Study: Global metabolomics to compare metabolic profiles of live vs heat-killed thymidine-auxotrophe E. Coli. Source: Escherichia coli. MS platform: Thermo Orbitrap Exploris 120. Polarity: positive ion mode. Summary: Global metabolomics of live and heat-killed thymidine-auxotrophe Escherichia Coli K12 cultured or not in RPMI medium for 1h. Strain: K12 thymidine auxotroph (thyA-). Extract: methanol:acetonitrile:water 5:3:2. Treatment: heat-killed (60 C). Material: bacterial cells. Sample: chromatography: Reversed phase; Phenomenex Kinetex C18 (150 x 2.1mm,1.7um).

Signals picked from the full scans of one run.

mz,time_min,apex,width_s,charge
350.303,1.90,4.9e4,3,-
253.177,1.90,4.3e4,5,-
233.078,1.90,1.1e5,1,-
309.264,1.90,1.0e5,7,-
371.240,1.90,7.6e4,3,-
183.078,1.90,6.0e4,1,-
213.185,1.91,1.1e5,4,-
313.274,1.91,7.1e4,12,-
268.063,1.91,6.0e4,2,-
99.512,1.91,9.1e5,5,-
219.195,1.91,7.7e4,2,-
486.291,1.91,6.3e4,11,-
353.145,1.91,5.6e4,2,-
111.522,1.92,4.6e5,14,-
119.014,1.92,2.4e5,14,-
295.151,1.92,7.3e4,3,-
111.519,1.92,2.9e5,13,-
209.013,1.92,6.4e4,12,-
108.023,1.92,5.5e4,12,-
222.146,1.92,4.6e4,2,-
200.164,1.92,4.4e4,2,-
372.882,1.92,3.7e4,9,-
91.006,1.92,3.6e4,10,-
485.288,1.93,2.4e5,11,-
131.534,1.93,6.0e5,12,-
226.180,1.93,3.9e5,2,1
244.191,1.93,3.6e5,2,-
266.173,1.93,1.8e5,2,1
316.285,1.93,1.2e5,2,-
290.269,1.93,1.2e5,2,-
367.173,1.93,6.0e4,3,-
326.937,1.93,5.3e4,10,-
565.222,1.93,5.1e4,8,-
135.081,1.93,4.9e4,1,-
301.285,1.93,4.8e4,2,-
318.191,1.93,4.6e4,3,-
384.296,1.93,4.4e4,2,-
230.248,1.93,2.3e5,2,1
175.169,1.93,9.5e4,1,-
416.373,1.93,5.6e4,9,-
